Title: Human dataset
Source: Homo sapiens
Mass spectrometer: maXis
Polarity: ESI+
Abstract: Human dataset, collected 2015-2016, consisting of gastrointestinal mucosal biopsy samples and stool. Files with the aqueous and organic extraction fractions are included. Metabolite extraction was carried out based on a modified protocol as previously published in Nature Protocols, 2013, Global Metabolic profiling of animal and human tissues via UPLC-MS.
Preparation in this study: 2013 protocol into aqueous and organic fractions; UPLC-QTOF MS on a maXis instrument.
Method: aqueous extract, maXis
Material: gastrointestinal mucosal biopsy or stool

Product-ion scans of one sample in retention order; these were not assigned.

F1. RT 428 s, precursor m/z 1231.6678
[180.1006,4] [305.1858,4] [331.1321,5] [349.1435,9] [367.1523,5] [456.2159,12] [457.2185,4] [466.2366,3] [510.2267,43] [511.2285,14] [512.2291,3] [635.3116,100] [636.3127,36] [637.3099,9] [641.3293,3] [939.4984,4] [940.5095,3] [1231.6663,66]

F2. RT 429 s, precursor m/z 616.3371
[148.0732,10] [180.1021,39] [181.1056,5] [202.0839,58] [203.0858,3] [305.1841,3] [315.1679,100] [316.1692,8] [327.1675,29] [328.1711,3] [331.1328,5] [349.1432,10] [367.1532,5] [456.2157,4] [457.2196,2] [510.2238,6] [511.2291,3]

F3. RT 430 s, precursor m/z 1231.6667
[180.1000,5] [305.1855,3] [331.1314,7] [349.1432,8] [350.1502,3] [367.1537,6] [385.1388,3] [456.2159,21] [457.2186,3] [510.2258,35] [511.2294,13] [595.3480,3] [619.3484,4] [633.2952,4] [635.3111,100] [636.3127,35] [637.3163,9] [1231.6670,56]

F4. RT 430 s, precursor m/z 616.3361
[148.0732,10] [180.1013,33] [181.1041,5] [202.0834,58] [203.0864,3] [313.1519,2] [315.1676,100] [316.1696,9] [327.1672,27] [328.1691,4] [331.1311,7] [349.1438,7] [367.1525,4] [456.2178,3] [510.2257,4]

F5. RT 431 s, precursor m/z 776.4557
[180.1017,100] [181.1046,13] [303.1701,5] [305.1842,12] [306.1867,3] [359.1953,26] [360.1982,7] [484.2793,92] [485.2802,30] [486.2827,3]

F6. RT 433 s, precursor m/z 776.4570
[180.1022,100] [181.1046,12] [303.1685,7] [305.1856,13] [306.1876,3] [359.1958,26] [360.1983,6] [484.2797,96] [485.2822,37] [486.2822,5]

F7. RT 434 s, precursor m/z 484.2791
[105.0727,71] [131.0883,49] [145.1012,50] [147.1181,47] [149.0965,64] [175.1087,59] [175.1477,53] [180.1027,67] [187.1489,58] [189.1255,46] [189.1661,47] [203.1406,52] [205.1572,100] [219.1376,49] [245.1497,51] [359.1959,79] [393.3098,52] [484.2770,47]

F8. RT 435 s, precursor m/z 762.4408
[126.0923,4] [166.0868,8] [167.0910,2] [168.1052,3] [180.1018,100] [181.1068,12] [286.1431,3] [303.1690,5] [305.1861,14] [306.1875,6] [311.2200,4] [327.1641,2] [345.1795,37] [346.1826,6] [347.1826,4] [470.2637,97] [471.2689,22] [472.2703,7]

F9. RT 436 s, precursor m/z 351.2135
[107.0869,18] [131.0861,9] [135.0508,9] [141.0766,9] [147.0779,11] [180.1015,12] [194.1178,10] [208.9709,8] [223.0619,12] [225.1126,9] [233.1041,9] [240.1148,12] [251.1244,10] [254.1436,9] [256.1005,10] [289.1006,12] [349.1803,11] [351.2124,100]

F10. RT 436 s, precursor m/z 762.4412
[126.0897,5] [166.0857,10] [180.1016,100] [181.1043,12] [286.1414,5] [293.1826,5] [303.1667,3] [305.1851,21] [345.1792,41] [346.1823,10] [347.1884,3] [426.2713,3] [447.2571,3] [459.2307,3] [470.2628,99] [471.2634,28] [472.2602,7] [595.3494,3]

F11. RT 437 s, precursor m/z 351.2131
[133.0622,29] [133.0993,37] [149.0955,24] [159.0842,19] [161.0980,18] [173.1384,23] [180.1018,22] [181.1047,23] [206.1152,24] [219.1364,32] [233.1137,17] [252.1171,25] [273.1043,21] [308.1176,20] [309.1259,17] [331.1141,25] [349.1983,20] [351.2151,100]

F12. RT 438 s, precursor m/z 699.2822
[137.0251,7] [168.1028,5] [180.1020,23] [279.1709,4] [280.1732,3] [299.1376,3] [308.1223,11] [345.2098,3] [351.2103,5] [357.2847,4] [389.1003,3] [411.2473,4] [415.2755,3] [562.2544,26] [563.2612,20] [564.2632,8] [697.4556,6] [699.2833,100]

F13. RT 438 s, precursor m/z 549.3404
[134.0940,6] [168.1023,8] [171.1195,7] [180.1017,64] [243.1482,10] [255.1483,28] [256.1325,100] [257.1346,17] [257.1624,9] [299.1741,37] [300.1830,59] [301.1871,20] [305.1814,7] [424.2536,12] [425.2648,17] [426.2669,17] [547.3589,19] [549.3440,20]

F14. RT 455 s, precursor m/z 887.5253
[166.0864,5] [168.1014,4] [180.1017,53] [181.1042,6] [291.1691,5] [293.1842,6] [303.1686,20] [304.1707,4] [305.1853,40] [306.1871,9] [345.1804,4] [430.2691,100] [431.2713,26] [470.2628,54] [471.2669,17] [472.2716,4] [595.3470,72] [596.3496,26]

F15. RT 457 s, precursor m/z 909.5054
[180.1022,15] [293.1837,10] [327.1646,13] [355.2603,11] [367.1679,11] [452.2496,100] [453.2546,31] [492.2461,27] [515.3257,10] [517.3174,23] [518.2585,9] [519.3241,31] [520.3306,17] [521.3378,20] [605.3328,31] [617.3289,65] [618.3301,20] [909.5033,45]

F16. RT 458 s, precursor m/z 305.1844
[180.1030,19] [202.0986,23] [203.1035,13] [209.1044,23] [210.1126,24] [214.0929,10] [216.1142,49] [217.1215,39] [223.1221,35] [224.1269,14] [225.1184,22] [235.1216,27] [237.1198,46] [239.1155,13] [246.1243,100] [247.1318,16] [253.1285,16] [276.1346,98]

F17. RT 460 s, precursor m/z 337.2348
[116.0624,6] [123.0459,7] [127.0997,6] [133.1037,7] [135.1175,10] [138.0910,11] [157.0993,6] [180.1007,40] [181.1047,12] [204.0347,6] [206.0487,25] [222.0642,5] [224.0595,16] [238.7673,5] [267.1586,10] [296.1389,6] [335.2370,14] [337.2336,100]

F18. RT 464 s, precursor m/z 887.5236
[166.0851,10] [180.1017,100] [181.1055,9] [289.1496,12] [301.1509,12] [303.1689,24] [305.1841,43] [306.1878,10] [430.2696,54] [431.2708,16] [470.2626,55] [471.2632,21] [571.3262,10] [593.3325,17] [594.3345,11] [595.3470,70] [596.3468,27] [597.3453,9]

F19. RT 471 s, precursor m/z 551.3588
[136.1126,26] [137.1141,4] [180.1018,100] [181.1042,8] [259.1192,5] [259.1794,13] [260.1840,3] [299.1737,3] [300.1805,11] [301.1850,9] [303.1678,5] [304.1732,3] [305.1830,5] [424.2611,3] [426.2689,7] [427.2770,3] [549.3445,6] [551.3552,5]

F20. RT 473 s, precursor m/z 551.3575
[124.0761,4] [126.0907,2] [136.1125,49] [137.1154,7] [180.1016,100] [181.1045,13] [259.1233,11] [259.1796,39] [260.1820,8] [299.1717,4] [300.1825,6] [301.1889,6] [303.1696,4] [305.1841,4] [424.2560,2] [426.2737,12] [427.2784,3] [549.3589,3]

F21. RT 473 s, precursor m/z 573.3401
[146.0586,14] [148.0726,12] [180.1021,9] [202.0825,100] [203.0883,11] [281.1595,15] [283.1755,8] [313.1455,9] [315.1662,83] [316.1699,16] [325.1455,9] [327.1686,38] [328.1700,14] [448.2580,13] [529.3222,7] [571.3116,9] [571.3606,12] [573.3400,36]

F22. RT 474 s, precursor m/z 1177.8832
[195.1375,2] [339.2678,13] [340.2704,3] [357.2806,100] [357.9010,4] [358.2827,69] [359.2844,7] [375.2893,47] [376.2917,10] [393.2990,5] [767.5800,6] [768.5831,3] [785.5927,29] [786.5954,22] [787.5969,4]

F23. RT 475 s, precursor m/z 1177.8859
[195.1382,3] [215.1789,2] [243.2106,3] [321.2569,3] [339.2682,22] [340.2705,4] [357.2806,100] [357.9023,6] [358.2829,82] [359.2841,9] [375.2899,62] [376.2921,14] [393.2991,6] [767.5803,8] [768.5815,4] [785.5921,31] [786.5953,26] [787.5959,6]

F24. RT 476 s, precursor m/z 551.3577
[121.0883,2] [124.0766,5] [126.0906,2] [134.0969,4] [136.1122,55] [137.1147,6] [180.1018,100] [181.1052,12] [259.1220,4] [259.1800,38] [260.1820,7] [299.1732,2] [300.1797,3] [301.1895,8] [305.1856,5] [426.2733,15] [427.2753,3]

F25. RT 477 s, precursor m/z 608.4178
[147.1173,4] [161.1313,4] [180.1008,5] [247.1654,6] [357.2772,100] [358.2792,29] [359.2837,5] [395.2244,6] [403.2649,4] [412.2691,4] [413.2333,11] [429.2301,10] [431.2455,37] [432.2480,11] [447.2402,14] [449.2559,36] [450.2608,11] [467.2649,9]

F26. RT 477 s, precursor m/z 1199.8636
[413.2644,10] [414.2684,3] [415.2817,100] [416.2846,27] [417.2874,3] [433.2914,9] [434.2954,2] [807.5701,19] [808.5720,9] [809.5742,3]

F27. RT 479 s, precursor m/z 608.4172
[215.1792,5] [238.1083,6] [247.1714,6] [275.1989,5] [357.2779,100] [358.2796,27] [359.2822,4] [411.2651,4] [412.2719,4] [413.2377,9] [429.2290,16] [431.2456,37] [432.2485,13] [433.2536,5] [447.2403,7] [449.2549,35] [450.2591,10] [467.2618,8]

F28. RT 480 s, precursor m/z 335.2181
[123.0410,8] [133.0989,6] [145.1069,7] [153.0029,7] [163.1073,7] [177.1266,9] [189.1605,9] [199.1239,7] [201.1680,7] [209.1291,10] [251.1226,7] [253.1134,7] [255.1757,9] [257.1442,9] [269.2674,8] [289.2515,15] [317.2572,7] [335.2172,100]

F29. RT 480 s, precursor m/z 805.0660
[357.2769,29] [358.2804,7] [411.2560,5] [412.2646,2] [413.1552,4] [413.2651,49] [414.2681,13] [415.2808,100] [416.2833,20] [431.2487,3] [433.2918,11] [434.2964,3] [449.2594,3] [599.9133,2] [607.4044,2] [608.4171,4] [608.9187,3] [609.4167,3]

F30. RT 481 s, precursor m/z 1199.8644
[413.2656,14] [414.2722,4] [415.2807,100] [416.2845,25] [417.2860,5] [433.2906,8] [434.2896,3] [807.5710,17] [808.5737,10] [809.5735,4]

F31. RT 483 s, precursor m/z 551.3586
[136.1129,24] [137.1155,2] [180.1026,100] [181.1053,10] [259.1800,18] [260.1824,4] [301.1900,3] [305.1847,4] [426.2744,6]

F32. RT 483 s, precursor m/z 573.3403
[146.0582,18] [148.0730,22] [180.0990,3] [184.0744,3] [202.0836,88] [203.0861,12] [269.1634,5] [281.1606,14] [283.1740,4] [315.1673,100] [316.1693,21] [317.1697,5] [323.1709,4] [327.1671,41] [328.1687,10] [448.2551,8] [449.2650,4] [573.3409,32]

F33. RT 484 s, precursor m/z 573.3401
[146.0564,14] [148.0739,19] [168.1047,3] [202.0830,90] [203.0867,12] [269.1616,6] [281.1614,15] [283.1741,5] [315.1672,100] [316.1698,20] [317.1676,3] [323.1711,4] [327.1678,43] [328.1708,11] [357.2773,3] [448.2546,6] [571.3557,7] [573.3398,28]

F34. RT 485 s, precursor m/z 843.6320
[180.1015,22] [194.1148,14] [245.1655,9] [257.1630,19] [305.1876,13] [357.2754,17] [373.2704,6] [397.3091,100] [398.3105,23] [399.3136,6] [413.3099,8] [415.3195,56] [416.3205,13] [448.2509,6] [449.2850,11] [457.2603,6] [549.2830,6] [841.5100,7]

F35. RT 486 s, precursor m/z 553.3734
[126.0914,3] [136.1126,24] [137.1153,3] [180.1025,100] [181.1050,12] [259.1790,7] [261.1948,4] [305.1846,4]

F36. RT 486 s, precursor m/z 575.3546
[136.1128,3] [146.0569,5] [148.0731,23] [149.0753,4] [180.1023,2] [202.0832,100] [203.0871,9] [281.1640,4] [283.1760,7] [284.1859,2] [315.1671,86] [316.1689,17] [317.1701,2] [327.1678,38] [328.1693,10] [452.2508,3] [573.3411,12] [575.3570,22]

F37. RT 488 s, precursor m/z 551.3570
[126.0922,4] [136.1128,25] [180.1021,100] [181.1048,11] [259.1801,10] [260.1821,2] [261.1952,4] [300.1832,2] [301.1893,2] [305.1849,3] [426.2722,5]

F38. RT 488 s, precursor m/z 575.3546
[126.0898,3] [146.0573,15] [148.0721,25] [202.0835,100] [203.0864,12] [269.1638,4] [281.1588,10] [283.1758,4] [315.1674,94] [316.1700,21] [317.1696,3] [323.1739,3] [327.1656,50] [328.1687,9] [329.1719,4] [448.2571,4] [573.3420,18] [575.3507,19]

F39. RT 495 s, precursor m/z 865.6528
[163.1479,9] [189.1615,8] [191.1795,49] [203.1776,19] [219.1734,20] [221.1546,7] [247.1676,19] [339.2666,15] [357.2778,100] [358.2815,29] [409.3447,23] [410.3506,10] [427.3555,19] [428.3579,7] [437.3401,26] [455.3504,84] [456.3540,31] [473.3617,10]

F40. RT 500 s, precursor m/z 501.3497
[91.0576,10] [105.0683,8] [107.0848,10] [121.1018,9] [123.1186,11] [131.0880,8] [161.1305,8] [179.1010,9] [185.1339,12] [187.1496,13] [207.1385,8] [239.1568,10] [481.3375,9] [485.3630,10] [498.3439,8] [499.3005,22] [499.3412,22] [501.3536,100]

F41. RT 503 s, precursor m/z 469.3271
[107.0853,50] [119.0903,50] [126.0545,77] [133.1000,49] [135.1167,51] [149.0993,50] [159.1158,43] [161.1326,68] [163.1481,93] [165.0942,59] [173.1309,46] [175.1456,43] [187.1477,87] [189.1627,50] [190.0688,46] [191.1775,100] [219.1375,72] [381.2749,54]

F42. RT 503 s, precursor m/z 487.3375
[107.0854,36] [109.1001,34] [119.0855,33] [149.1324,41] [157.1021,34] [163.1490,38] [187.1485,54] [191.1404,27] [191.1771,41] [203.1803,50] [215.1791,28] [219.1364,28] [233.1549,28] [443.3504,34] [453.3308,27] [469.3252,33] [485.3083,33] [487.3361,100]

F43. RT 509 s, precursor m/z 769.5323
[165.0912,24] [180.1042,17] [328.1534,11] [423.3277,12] [589.4047,12] [590.4170,100] [591.4226,49] [592.4216,20] [606.4061,13] [606.4360,13] [608.4271,60] [609.4345,18] [624.4244,12] [626.4368,18] [715.4971,36] [716.4997,18] [733.5137,17] [734.5089,17]

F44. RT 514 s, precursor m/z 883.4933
[165.0910,19] [180.1012,32] [287.1370,16] [288.1418,8] [299.1392,100] [300.1423,28] [305.1840,19] [319.2021,7] [343.1714,5] [415.2747,6] [464.2201,10] [465.2145,5] [565.3046,6] [589.2907,5] [591.3146,73] [592.3189,43] [593.3232,9] [595.3470,7]

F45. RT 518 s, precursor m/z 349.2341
[119.0878,22] [123.0801,18] [145.1007,19] [165.0904,31] [183.1174,17] [184.9815,14] [193.0681,14] [261.1799,15] [279.1139,17] [287.2316,15] [293.1801,21] [294.1468,19] [303.2657,30] [311.1843,19] [331.2619,25] [334.2299,18] [347.2155,37] [349.2332,100]

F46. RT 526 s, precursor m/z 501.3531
[144.0731,3] [183.1158,3] [189.1646,3] [191.0685,2] [205.1506,3] [251.0564,2] [261.1569,3] [313.1454,3] [333.2142,2] [337.2710,4] [347.2528,2] [415.3201,8] [416.3210,3] [469.3661,9] [470.3659,3] [483.3431,3] [499.3735,85] [501.3537,100]

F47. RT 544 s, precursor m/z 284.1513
[188.0849,8] [195.0929,10] [196.0985,13] [202.0970,25] [203.1073,10] [209.1071,23] [210.1158,38] [216.1124,8] [217.1212,29] [221.1060,10] [223.1046,11] [224.1299,63] [225.1343,18] [231.1372,21] [233.1357,25] [243.1391,7] [245.1343,13] [254.1397,100]

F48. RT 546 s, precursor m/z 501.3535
[109.1019,5] [135.0763,4] [135.1179,5] [136.1152,4] [137.0931,7] [147.1209,7] [167.1105,4] [180.1030,4] [205.1488,5] [221.1516,4] [315.2396,4] [317.2118,5] [337.2721,4] [483.3247,4] [485.3170,5] [498.3621,8] [499.3733,90] [501.3528,100]

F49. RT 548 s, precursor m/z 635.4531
[180.0995,14] [207.0959,8] [293.2082,13] [317.2110,18] [319.1959,23] [321.2347,10] [335.2106,8] [337.2032,90] [338.2056,33] [339.1933,11] [343.2225,15] [344.2216,12] [347.2526,8] [355.2150,100] [356.2177,18] [366.2023,46] [367.2068,12] [367.2788,17]

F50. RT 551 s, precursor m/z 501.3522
[124.0384,16] [149.0961,7] [157.1036,6] [263.1660,7] [293.2018,7] [353.2027,7] [397.2338,13] [398.2446,11] [415.2508,37] [416.2526,9] [433.2599,32] [434.2593,15] [451.2711,22] [452.2764,7] [483.3446,9] [498.3600,14] [499.3689,100] [501.3522,86]

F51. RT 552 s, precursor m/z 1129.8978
[149.1325,3] [163.1480,2] [169.1217,2] [177.1631,2] [195.1377,3] [209.1533,2] [223.1687,2] [245.2255,2] [249.1838,2] [263.2002,2] [323.2722,4] [341.2833,12] [342.2854,3] [359.2949,100] [360.2975,24] [361.2998,3]

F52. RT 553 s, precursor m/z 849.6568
[189.1633,13] [191.1778,8] [201.1639,10] [203.1797,33] [205.1585,25] [207.1733,14] [249.1827,17] [261.1805,7] [359.2915,17] [391.3358,9] [407.3286,11] [409.3448,100] [410.3484,27] [411.3520,11] [427.3535,16] [437.3389,41] [438.3422,11] [455.3467,13]

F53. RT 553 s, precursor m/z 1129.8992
[149.1324,4] [163.1482,4] [169.1221,3] [177.1636,4] [191.1791,3] [195.1380,5] [209.1530,3] [223.1688,3] [237.1844,2] [245.2260,3] [249.1842,4] [263.1997,3] [323.2726,7] [341.2832,21] [342.2859,5] [359.2957,100] [360.2977,41] [361.2992,4]

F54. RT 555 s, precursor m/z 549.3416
[180.1017,14] [229.1691,5] [257.1644,100] [258.1678,17] [259.1703,2]

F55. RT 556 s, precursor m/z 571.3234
[148.0745,16] [149.0766,7] [184.0728,6] [202.0833,85] [203.0845,11] [279.1437,11] [279.2317,5] [283.1759,7] [315.1664,100] [316.1688,18] [327.1665,57] [328.1687,13] [486.1808,6] [537.2481,14] [568.2950,7] [569.3022,7] [569.3448,10] [571.3252,21]

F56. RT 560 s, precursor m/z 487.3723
[117.0701,5] [135.1203,7] [147.1148,6] [159.1147,6] [161.0903,5] [173.1292,5] [177.1651,7] [180.1029,5] [187.0393,5] [187.1502,10] [191.1784,5] [248.1731,6] [277.2118,4] [382.2496,5] [453.3106,5] [462.2914,5] [485.3254,9] [487.3740,100]

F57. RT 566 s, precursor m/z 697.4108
[163.1455,1] [247.1333,1] [307.2200,1] [319.2206,2] [320.2240,2] [321.2356,2] [323.1866,2] [323.2525,2] [341.2004,2] [375.2456,4] [548.7842,2] [549.2792,2] [549.7741,1] [639.4016,2] [640.4108,1] [694.4481,2] [694.4807,1] [697.4114,100]

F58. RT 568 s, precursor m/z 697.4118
[180.1026,1] [279.2354,1] [307.2272,1] [319.2223,1] [320.2298,1] [323.2564,2] [355.2379,1] [375.2486,1] [376.2509,1] [397.2291,1] [405.2330,1] [548.7850,1] [549.7840,1] [639.4098,3] [640.4167,1] [694.4856,1] [695.3874,1] [697.4110,100]

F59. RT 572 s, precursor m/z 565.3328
[133.1021,1] [156.0408,1] [200.0625,2] [270.1499,1] [277.1457,1] [305.1463,1] [339.2111,1] [341.2513,1] [357.2839,1] [359.1763,1] [413.3332,1] [423.2729,1] [479.2163,1] [507.3264,9] [508.3308,4] [509.3341,1] [563.3426,2] [565.3334,100]

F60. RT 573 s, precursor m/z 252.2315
[96.0460,11] [105.0689,10] [109.0741,10] [111.1163,10] [112.0392,13] [121.1035,21] [128.1362,10] [133.1008,11] [135.1144,15] [137.0310,10] [137.1263,11] [152.1074,10] [154.1237,17] [171.0298,10] [172.0750,11] [196.1707,27] [230.0805,11] [252.2303,100]

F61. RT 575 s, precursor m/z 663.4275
[180.1012,8] [219.2052,6] [227.1155,6] [273.0855,5] [342.1778,8] [343.1887,6] [345.2408,5] [361.1794,7] [361.2116,9] [365.2532,13] [366.2000,5] [370.2017,5] [370.2242,6] [605.4090,15] [607.4842,5] [622.0322,5] [661.4225,11] [663.4276,100]

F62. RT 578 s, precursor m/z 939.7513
[339.2204,21] [340.2237,4] [357.2316,27] [358.2338,4] [375.2406,7] [639.4871,100] [640.4897,36] [641.4916,8]

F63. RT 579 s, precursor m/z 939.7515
[339.2211,26] [340.2234,4] [357.2315,28] [358.2343,5] [375.2425,7] [639.4871,100] [640.4900,35] [641.4920,7]

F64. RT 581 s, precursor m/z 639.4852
[321.2100,28] [322.2136,7] [323.2556,3] [337.2315,5] [337.2705,3] [339.2198,100] [340.2227,21] [341.2243,6] [349.2714,3] [357.2297,91] [358.2335,19] [359.2343,3] [375.2410,18] [376.2447,4] [377.2461,2] [639.4835,23]

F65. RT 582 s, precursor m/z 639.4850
[321.2097,34] [322.2131,4] [323.2532,3] [337.2315,2] [337.2688,3] [339.2198,100] [340.2218,22] [341.2192,4] [357.2304,83] [358.2336,26] [359.2372,4] [375.2398,27] [376.2466,6] [639.4859,30]

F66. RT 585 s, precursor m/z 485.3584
[121.0999,3] [149.1334,2] [155.0829,2] [159.1147,2] [167.1121,2] [175.0747,2] [183.0799,2] [188.0686,4] [205.0482,2] [205.0958,2] [211.1517,2] [221.1549,2] [321.2750,30] [322.2802,6] [469.3318,2] [471.3361,2] [483.3094,2] [485.3590,100]

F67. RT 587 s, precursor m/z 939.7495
[337.2030,14] [339.2196,26] [340.2226,5] [343.2204,7] [355.2153,21] [356.2164,6] [357.2303,30] [358.2326,7] [373.2256,15] [374.2296,4] [375.2400,9] [635.4537,7] [636.4548,4] [637.4693,66] [638.4728,32] [639.4854,100] [640.4885,41] [641.4897,11]

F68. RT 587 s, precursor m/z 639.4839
[321.2083,29] [322.2101,10] [337.2037,23] [338.2071,5] [339.2198,100] [340.2232,12] [341.2233,6] [343.2181,12] [355.2129,35] [356.2166,11] [357.2298,95] [358.2316,15] [373.2247,25] [374.2253,8] [375.2390,23] [376.2462,5] [637.4656,15] [639.4825,25]

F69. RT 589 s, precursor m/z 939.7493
[337.2040,13] [338.2070,3] [339.2196,21] [340.2232,4] [343.2222,3] [355.2144,17] [356.2159,4] [357.2302,27] [358.2331,5] [373.2251,10] [375.2401,9] [635.4523,3] [636.4570,5] [637.4688,52] [638.4717,24] [639.4847,100] [640.4877,40] [641.4886,7]

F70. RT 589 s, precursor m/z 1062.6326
[339.2190,1] [449.1601,1] [465.2098,1] [539.8123,1] [540.3073,1] [573.4207,1] [589.3253,1] [590.3075,1] [639.4812,1] [640.5003,1] [647.3301,1] [1011.5962,1] [1060.5376,1] [1062.6328,100]

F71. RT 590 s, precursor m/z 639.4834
[321.2086,28] [322.2122,8] [337.2034,20] [339.2198,100] [340.2227,25] [341.2170,6] [343.2212,10] [355.2134,30] [356.2170,6] [357.2301,88] [358.2321,16] [359.2324,5] [361.2286,5] [373.2240,15] [375.2400,21] [376.2473,6] [637.4662,6] [639.4855,21]

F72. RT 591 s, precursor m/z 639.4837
[321.2101,42] [322.2150,14] [337.2035,51] [338.2079,19] [339.2192,100] [340.2217,18] [343.2213,40] [344.2222,8] [355.2131,67] [356.2173,20] [357.2299,85] [358.2325,23] [361.2313,15] [373.2237,36] [375.2404,19] [621.4653,8] [637.4709,20] [639.4820,23]

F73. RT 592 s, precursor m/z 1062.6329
[180.1041,4] [211.0965,3] [459.3265,3] [465.2404,4] [469.2689,3] [539.8166,3] [576.3138,3] [589.2977,3] [595.3525,3] [601.4012,4] [629.4024,4] [635.4650,5] [681.3967,3] [761.4262,4] [763.4399,3] [765.4390,3] [788.3644,3] [1062.6343,100]

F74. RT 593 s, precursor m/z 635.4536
[141.1255,3] [234.1506,3] [245.2412,3] [321.2361,6] [335.2274,4] [337.2077,100] [338.2110,21] [338.2992,3] [339.2112,7] [355.2149,92] [356.2164,23] [357.2167,3] [373.2242,31] [374.2278,8] [378.2211,3] [514.3497,3] [633.4138,13] [635.4521,39]
